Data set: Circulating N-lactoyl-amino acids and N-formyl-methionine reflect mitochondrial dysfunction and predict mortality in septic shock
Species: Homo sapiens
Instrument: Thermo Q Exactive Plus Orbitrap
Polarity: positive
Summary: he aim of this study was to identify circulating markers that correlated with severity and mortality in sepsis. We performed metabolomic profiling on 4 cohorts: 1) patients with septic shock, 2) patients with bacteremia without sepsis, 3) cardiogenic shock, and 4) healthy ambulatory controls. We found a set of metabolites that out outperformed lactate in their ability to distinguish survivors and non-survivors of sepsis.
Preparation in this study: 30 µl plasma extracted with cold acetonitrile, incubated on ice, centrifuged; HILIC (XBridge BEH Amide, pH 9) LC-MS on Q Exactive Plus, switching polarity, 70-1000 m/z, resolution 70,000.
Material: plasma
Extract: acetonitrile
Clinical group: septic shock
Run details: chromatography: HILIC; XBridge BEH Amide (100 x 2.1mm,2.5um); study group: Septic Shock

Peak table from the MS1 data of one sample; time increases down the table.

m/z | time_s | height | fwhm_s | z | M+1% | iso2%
206.040 | 270 | 3.3e5 | 5 | - | - | -
138.055 | 270 | 2.5e5 | 8 | - | - | -
80.948 | 270 | 1.9e5 | 11 | - | - | -
104.118 | 270 | 1.8e5 | 6 | - | - | -
165.014 | 270 | 1.7e5 | 12 | - | - | -
126.055 | 270 | 1.0e5 | 10 | - | - | -
235.071 | 270 | 7.7e4 | 7 | - | - | -
277.116 | 270 | 5.1e4 | 5 | - | - | -
204.087 | 271 | 1.0e6 | 7 | 1 | 8 | -
146.081 | 271 | 9.9e5 | 6 | - | - | -
175.058 | 271 | 9.6e5 | 5 | - | - | -
184.058 | 271 | 3.9e5 | 5 | - | - | -
104.992 | 271 | 3.0e5 | 20 | - | - | -
199.001 | 271 | 3.0e5 | 57 | - | - | -
162.076 | 271 | 2.9e5 | 6 | - | - | -
306.002 | 271 | 2.6e5 | 6 | - | - | -
230.139 | 271 | 2.4e5 | 5 | - | - | -
103.530 | 271 | 2.1e5 | 6 | - | - | -
128.954 | 271 | 1.8e5 | 8 | - | - | -
585.270 | 271 | 1.2e5 | 8 | - | - | -
198.087 | 271 | 1.1e5 | 6 | - | - | -
120.102 | 271 | 1.0e5 | 6 | - | - | -
465.169 | 271 | 8.9e4 | 5 | - | - | -
147.118 | 271 | 8.7e4 | 19 | - | - | -
121.040 | 271 | 7.6e4 | 5 | - | - | -
82.945 | 271 | 7.5e4 | 8 | - | - | -
279.031 | 271 | 6.8e4 | 5 | - | - | -
130.050 | 271 | 5.8e4 | 8 | - | - | -
236.103 | 271 | 5.4e4 | 7 | - | - | -
123.084 | 271 | 5.0e4 | 13 | - | - | -
252.107 | 271 | 4.9e4 | 5 | - | - | -
108.044 | 271 | 4.7e4 | 10 | - | - | -
96.922 | 271 | 4.7e4 | 5 | - | - | -
87.046 | 271 | 4.7e4 | 13 | - | - | -
114.055 | 273 | 8.8e5 | 6 | - | - | -
168.063 | 273 | 8.0e5 | 6 | - | - | -
105.104 | 273 | 7.9e5 | 11 | - | - | -
102.055 | 273 | 7.5e5 | 5 | - | - | -
162.014 | 273 | 7.1e5 | 5 | - | - | -
132.066 | 273 | 5.4e5 | 5 | - | - | -
243.183 | 273 | 5.1e5 | 5 | - | - | -
261.217 | 273 | 4.9e5 | 6 | - | - | -
85.028 | 273 | 4.8e5 | 5 | - | - | -
154.047 | 273 | 4.5e5 | 5 | - | - | -
148.043 | 273 | 3.5e5 | 5 | - | - | -
926.912 | 273 | 2.8e5 | 5 | - | - | -
148.114 | 273 | 2.8e5 | 10 | - | - | -
203.053 | 273 | 2.5e5 | 6 | - | - | -
359.124 | 273 | 2.2e5 | 21 | - | - | -
104.689 | 273 | 2.0e5 | 6 | - | - | -
430.161 | 273 | 1.9e5 | 34 | - | - | -
245.180 | 273 | 1.9e5 | 5 | - | - | -
215.064 | 273 | 1.6e5 | 5 | - | - | -
102.037 | 273 | 1.4e5 | 6 | - | - | -
408.099 | 273 | 1.1e5 | 7 | - | - | -
251.981 | 273 | 9.7e4 | 5 | - | - | -
284.020 | 273 | 8.5e4 | 5 | - | - | -
234.087 | 273 | 8.4e4 | 6 | - | - | -
263.056 | 273 | 6.2e4 | 10 | - | - | -
289.071 | 273 | 5.8e4 | 6 | - | - | -
295.222 | 273 | 5.6e4 | 5 | - | - | -
141.041 | 273 | 5.5e4 | 5 | - | - | -
375.098 | 273 | 5.4e4 | 5 | - | - | -
100.039 | 273 | 5.2e4 | 24 | - | - | -
288.087 | 273 | 5.0e4 | 18 | - | - | -
245.037 | 273 | 4.7e4 | 7 | - | - | -
246.095 | 274 | 1.1e6 | 5 | - | - | -
151.058 | 274 | 3.1e5 | 6 | - | - | -
144.066 | 274 | 2.6e5 | 8 | - | - | -
240.121 | 274 | 2.5e5 | 6 | - | - | -
87.026 | 274 | 2.3e5 | 7 | - | - | -
243.139 | 274 | 1.9e5 | 6 | - | - | -
219.136 | 274 | 1.3e5 | 5 | - | - | -
153.058 | 274 | 1.3e5 | 6 | - | - | -
151.055 | 274 | 1.2e5 | 7 | - | - | -
159.065 | 274 | 1.1e5 | 7 | - | - | -
220.151 | 274 | 8.8e4 | 5 | - | - | -
222.155 | 274 | 8.3e4 | 5 | - | - | -
134.031 | 274 | 8.3e4 | 5 | - | - | -
175.071 | 274 | 6.8e4 | 8 | - | - | -
457.161 | 274 | 6.1e4 | 6 | - | - | -
147.076 | 274 | 5.4e4 | 18 | - | - | -
224.095 | 274 | 4.7e4 | 19 | - | - | -
572.235 | 274 | 4.4e4 | 5 | - | - | -
200.128 | 275 | 8.1e5 | 6 | - | - | -
561.073 | 275 | 6.4e5 | 5 | - | - | -
195.113 | 275 | 2.8e5 | 6 | - | - | -
455.981 | 275 | 1.6e5 | 6 | - | - | -
163.053 | 275 | 1.6e5 | 5 | - | - | -
302.196 | 275 | 1.1e5 | 6 | - | - | -
588.091 | 275 | 1.1e5 | 5 | - | - | -
390.009 | 276 | 8.2e5 | 6 | 1 | 13 | -
440.006 | 276 | 6.4e5 | 10 | 1 | 17 | -
262.038 | 276 | 4.9e5 | 10 | - | - | -
433.999 | 276 | 4.4e5 | 6 | - | - | -
563.069 | 276 | 2.6e5 | 5 | - | - | -
532.094 | 276 | 2.5e5 | 8 | - | - | -
184.528 | 276 | 1.9e5 | 7 | - | - | -
533.093 | 276 | 1.7e5 | 7 | - | - | -
485.123 | 276 | 1.6e5 | 5 | - | - | -
